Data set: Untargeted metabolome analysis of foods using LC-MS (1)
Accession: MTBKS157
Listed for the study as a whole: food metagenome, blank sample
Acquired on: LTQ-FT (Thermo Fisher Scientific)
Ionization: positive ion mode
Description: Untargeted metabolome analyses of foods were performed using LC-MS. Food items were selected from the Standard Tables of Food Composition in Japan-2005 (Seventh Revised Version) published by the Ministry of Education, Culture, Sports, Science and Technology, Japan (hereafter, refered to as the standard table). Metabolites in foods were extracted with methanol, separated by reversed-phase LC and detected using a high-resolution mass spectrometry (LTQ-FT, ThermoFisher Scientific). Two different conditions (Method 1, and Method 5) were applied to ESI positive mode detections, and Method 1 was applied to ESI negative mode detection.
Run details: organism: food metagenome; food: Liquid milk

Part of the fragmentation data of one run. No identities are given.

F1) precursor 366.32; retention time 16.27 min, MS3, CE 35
348.169; 55 / 342.078; 3 / 337.425; 10 / 336.144; 6 / 306.249; 100 / 305.117; 16 / 204.041; 25 / 202.676; 11 / 186.155; 17

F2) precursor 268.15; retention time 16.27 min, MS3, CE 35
253.347; 2 / 252.233; 6 / 212.715; 2 / 212.039; 100 / 149.122; 1

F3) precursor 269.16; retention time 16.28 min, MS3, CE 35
253.187; 2 / 223.790; 2 / 213.170; 100 / 212.081; 48 / 185.097; 2

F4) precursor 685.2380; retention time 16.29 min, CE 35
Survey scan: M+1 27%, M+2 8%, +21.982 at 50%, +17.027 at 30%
667.147; 92 / 649.397; 5 / 648.744; 59 / 640.855; 21 / 524.802; 6 / 505.293; 28 / 486.894; 18 / 342.916; 100 / 325.251; 7 / 306.280; 10

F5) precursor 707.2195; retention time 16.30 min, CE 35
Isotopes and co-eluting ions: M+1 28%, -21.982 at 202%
365.189; 100 / 347.138; 2 / 305.175; 1

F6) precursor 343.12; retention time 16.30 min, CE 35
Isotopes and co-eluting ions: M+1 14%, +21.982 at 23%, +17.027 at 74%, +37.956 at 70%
325.835; 1 / 324.901; 100 / 306.666; 5 / 289.124; 1 / 288.080; 2 / 270.740; 1 / 269.967; 1 / 180.921; 3 / 162.979; 13

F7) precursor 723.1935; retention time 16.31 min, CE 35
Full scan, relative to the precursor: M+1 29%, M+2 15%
702.140; 3 / 625.454; 5 / 612.532; 9 / 606.130; 8 / 596.598; 11 / 526.471; 1 / 502.904; 6 / 381.102; 100

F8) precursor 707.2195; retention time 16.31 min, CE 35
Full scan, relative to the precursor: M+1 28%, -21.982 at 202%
366.215; 88 / 365.208; 100

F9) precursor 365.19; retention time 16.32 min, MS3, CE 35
347.145; 92 / 335.136; 3 / 317.135; 2 / 305.084; 100 / 287.164; 1 / 245.208; 2 / 203.095; 9 / 185.054; 3

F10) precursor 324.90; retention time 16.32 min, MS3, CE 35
307.122; 37 / 162.831; 100 / 122.926; 37

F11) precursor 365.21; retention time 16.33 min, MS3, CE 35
348.158; 19 / 347.182; 61 / 334.892; 6 / 306.166; 27 / 305.052; 100 / 246.262; 13 / 202.985; 24 / 186.170; 3 / 184.839; 13

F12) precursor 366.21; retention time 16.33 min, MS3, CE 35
348.313; 44 / 306.248; 100 / 305.070; 8 / 268.276; 6 / 246.068; 6 / 204.138; 11

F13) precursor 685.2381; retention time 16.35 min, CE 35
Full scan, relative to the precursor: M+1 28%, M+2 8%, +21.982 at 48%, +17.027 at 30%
667.180; 100 / 666.502; 38 / 648.741; 44 / 521.972; 28 / 505.129; 10 / 486.862; 49 / 342.922; 52 / 341.813; 9 / 324.997; 48

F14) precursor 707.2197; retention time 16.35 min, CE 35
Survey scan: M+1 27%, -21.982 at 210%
365.207; 100 / 347.354; 1

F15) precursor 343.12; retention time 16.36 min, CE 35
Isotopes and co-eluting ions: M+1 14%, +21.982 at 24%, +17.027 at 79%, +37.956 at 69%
324.811; 100 / 306.782; 2 / 288.777; 2 / 271.218; 1 / 171.920; 2 / 162.824; 17

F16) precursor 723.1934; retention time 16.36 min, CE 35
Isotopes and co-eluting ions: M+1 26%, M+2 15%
662.597; 6 / 625.395; 4 / 603.154; 2 / 503.974; 2 / 381.271; 100 / 239.797; 2

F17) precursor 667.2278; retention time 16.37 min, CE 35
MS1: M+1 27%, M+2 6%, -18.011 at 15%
648.954; 100 / 606.005; 4 / 561.785; 8 / 505.205; 19 / 504.366; 5 / 487.087; 41 / 366.259; 6 / 342.800; 12 / 324.800; 4 / 256.166; 5

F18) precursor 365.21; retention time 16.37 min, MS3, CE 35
347.246; 100 / 305.191; 37 / 299.437; 8 / 245.193; 6 / 202.763; 5

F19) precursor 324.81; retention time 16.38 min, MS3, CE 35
294.253; 100

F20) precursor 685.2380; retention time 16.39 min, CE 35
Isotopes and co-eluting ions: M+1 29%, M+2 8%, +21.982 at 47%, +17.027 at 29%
666.989; 84 / 649.143; 25 / 612.133; 31 / 504.989; 46 / 486.897; 36 / 355.112; 13 / 342.900; 100 / 325.097; 8 / 288.897; 16 / 243.117; 13

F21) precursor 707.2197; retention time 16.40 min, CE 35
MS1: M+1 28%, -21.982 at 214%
365.179; 100

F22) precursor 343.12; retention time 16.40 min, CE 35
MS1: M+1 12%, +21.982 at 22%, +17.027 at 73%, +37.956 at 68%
324.936; 100 / 324.184; 8 / 307.028; 3 / 306.376; 1 / 288.948; 1 / 270.920; 2

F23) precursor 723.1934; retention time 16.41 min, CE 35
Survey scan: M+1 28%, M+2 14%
707.649; 5 / 624.935; 8 / 411.081; 12 / 381.069; 100

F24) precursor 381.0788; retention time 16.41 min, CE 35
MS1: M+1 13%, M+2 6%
357.166; 59 / 350.692; 38 / 312.119; 100 / 279.252; 18 / 221.857; 72

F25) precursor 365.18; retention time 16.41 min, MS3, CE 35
347.168; 62 / 335.279; 1 / 305.069; 100 / 287.075; 2 / 275.107; 3 / 244.982; 3 / 203.035; 12 / 184.991; 2

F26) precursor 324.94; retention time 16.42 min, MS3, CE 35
307.026; 33 / 289.143; 10 / 162.752; 100 / 144.823; 29

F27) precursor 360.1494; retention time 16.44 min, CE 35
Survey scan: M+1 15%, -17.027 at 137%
342.988; 100 / 325.027; 9

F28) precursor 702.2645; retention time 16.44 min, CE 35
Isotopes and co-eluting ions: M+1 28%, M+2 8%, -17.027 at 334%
540.150; 44 / 509.625; 100

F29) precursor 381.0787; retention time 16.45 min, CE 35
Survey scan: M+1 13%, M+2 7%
290.937; 100 / 245.160; 40 / 191.145; 34

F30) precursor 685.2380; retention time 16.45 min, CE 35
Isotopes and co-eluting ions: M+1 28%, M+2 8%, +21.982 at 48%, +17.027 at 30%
667.832; 100 / 639.831; 27 / 528.090; 10 / 505.125; 45 / 487.348; 9 / 343.811; 67 / 343.035; 98 / 325.996; 24 / 324.906; 20 / 270.863; 24

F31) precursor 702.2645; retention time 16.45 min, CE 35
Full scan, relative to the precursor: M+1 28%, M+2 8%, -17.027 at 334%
573.264; 100 / 523.393; 14 / 510.941; 12

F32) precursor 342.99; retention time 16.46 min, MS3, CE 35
324.829; 100 / 297.146; 49

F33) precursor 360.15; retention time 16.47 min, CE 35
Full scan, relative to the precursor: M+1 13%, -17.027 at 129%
342.961; 100 / 324.891; 10 / 258.259; 1

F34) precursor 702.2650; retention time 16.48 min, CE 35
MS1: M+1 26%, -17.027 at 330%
632.944; 100 / 237.350; 97

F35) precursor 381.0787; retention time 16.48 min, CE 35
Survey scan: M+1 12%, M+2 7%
363.092; 100 / 321.284; 58 / 309.186; 44 / 213.170; 30

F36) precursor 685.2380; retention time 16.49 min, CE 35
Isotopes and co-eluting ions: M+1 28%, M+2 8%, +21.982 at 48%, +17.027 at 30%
668.413; 20 / 667.645; 78 / 587.828; 20 / 505.911; 28 / 488.452; 38 / 487.393; 42 / 396.434; 17 / 343.937; 100 / 342.893; 38

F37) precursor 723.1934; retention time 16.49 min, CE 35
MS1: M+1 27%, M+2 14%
696.635; 8 / 382.060; 85 / 381.245; 100

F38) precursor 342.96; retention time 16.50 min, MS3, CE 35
324.940; 100 / 271.350; 11 / 230.171; 6 / 180.801; 5 / 163.227; 16

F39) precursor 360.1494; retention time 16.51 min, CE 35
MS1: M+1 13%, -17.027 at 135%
342.981; 100 / 324.827; 10

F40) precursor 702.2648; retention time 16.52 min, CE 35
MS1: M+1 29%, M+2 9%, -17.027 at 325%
684.209; 100 / 642.655; 59

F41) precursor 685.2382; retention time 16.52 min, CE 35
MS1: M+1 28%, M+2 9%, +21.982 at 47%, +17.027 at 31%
668.144; 100 / 650.073; 39 / 639.320; 24 / 544.195; 23 / 487.702; 13 / 343.825; 21 / 325.940; 9

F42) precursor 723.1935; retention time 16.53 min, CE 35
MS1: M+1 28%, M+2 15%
584.150; 59 / 552.777; 48 / 523.306; 100 / 381.006; 53

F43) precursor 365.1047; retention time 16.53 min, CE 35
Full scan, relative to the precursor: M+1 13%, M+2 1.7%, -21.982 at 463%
348.285; 2 / 347.236; 76 / 316.991; 1 / 306.245; 4 / 305.129; 100 / 275.139; 1 / 245.149; 4 / 202.983; 14 / 184.953; 5

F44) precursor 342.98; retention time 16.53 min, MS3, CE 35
324.778; 100

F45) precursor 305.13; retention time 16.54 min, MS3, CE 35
287.140; 4 / 275.188; 5 / 245.079; 100 / 203.222; 2 / 185.148; 4 / 142.765; 2 / 134.227; 1

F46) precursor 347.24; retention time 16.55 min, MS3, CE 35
329.486; 14 / 317.151; 100 / 274.672; 10 / 203.091; 34 / 185.149; 4

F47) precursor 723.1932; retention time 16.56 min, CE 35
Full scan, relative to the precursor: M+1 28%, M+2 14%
615.216; 21 / 514.183; 40 / 512.947; 45 / 382.209; 100

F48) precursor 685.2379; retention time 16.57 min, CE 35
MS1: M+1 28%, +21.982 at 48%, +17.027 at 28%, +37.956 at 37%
668.837; 100 / 325.991; 44 / 254.028; 41

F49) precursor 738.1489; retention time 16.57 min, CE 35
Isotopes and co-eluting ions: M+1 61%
719.879; 23 / 702.158; 6 / 679.011; 8 / 659.041; 5 / 648.029; 5 / 618.941; 8 / 456.190; 100 / 438.224; 10 / 396.756; 4 / 396.060; 10

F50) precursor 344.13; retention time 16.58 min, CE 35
335.327; 1 / 325.877; 100 / 307.703; 10 / 301.365; 2 / 266.254; 3 / 254.278; 3 / 192.997; 1 / 180.849; 2 / 163.880; 10 / 162.879; 7

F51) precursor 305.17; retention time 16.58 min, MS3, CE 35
287.304; 3 / 275.166; 3 / 246.114; 4 / 245.161; 100 / 215.024; 2

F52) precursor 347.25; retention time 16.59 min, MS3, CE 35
317.112; 63 / 257.096; 10 / 203.053; 100 / 185.082; 51

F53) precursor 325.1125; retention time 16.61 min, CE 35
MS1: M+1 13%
297.318; 2 / 288.795; 6 / 271.064; 12 / 269.178; 100 / 268.199; 35 / 213.138; 4 / 211.045; 2 / 162.897; 8 / 145.060; 2

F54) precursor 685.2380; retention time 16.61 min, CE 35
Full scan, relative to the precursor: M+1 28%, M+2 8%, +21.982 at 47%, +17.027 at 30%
668.193; 100 / 506.620; 85 / 494.961; 54 / 396.181; 55 / 297.622; 95 / 206.680; 80

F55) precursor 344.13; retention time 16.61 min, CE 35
325.837; 100 / 308.044; 2 / 307.240; 2 / 292.110; 1 / 269.095; 2 / 263.247; 2 / 181.815; 1 / 180.945; 5 / 180.142; 1 / 163.967; 3

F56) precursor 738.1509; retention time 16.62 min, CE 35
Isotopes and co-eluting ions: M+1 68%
720.286; 17 / 678.956; 19 / 619.283; 11 / 537.141; 7 / 509.923; 10 / 456.120; 100 / 438.153; 6 / 396.306; 10 / 378.962; 9 / 277.093; 5

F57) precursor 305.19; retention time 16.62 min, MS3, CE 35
287.036; 4 / 275.221; 3 / 245.042; 100 / 215.013; 3 / 203.146; 4 / 185.043; 5 / 143.183; 1

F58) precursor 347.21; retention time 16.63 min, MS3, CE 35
329.107; 12 / 317.229; 46 / 308.280; 32 / 302.772; 31 / 285.117; 20 / 257.486; 9 / 203.062; 92 / 184.970; 100 / 93.739; 34

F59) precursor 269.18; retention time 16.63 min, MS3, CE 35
252.830; 5 / 213.079; 100 / 212.142; 24

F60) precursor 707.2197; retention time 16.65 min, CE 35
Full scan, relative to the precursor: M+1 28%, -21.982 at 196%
690.666; 4 / 676.381; 1 / 601.294; 1 / 366.266; 85 / 365.151; 100 / 305.165; 2
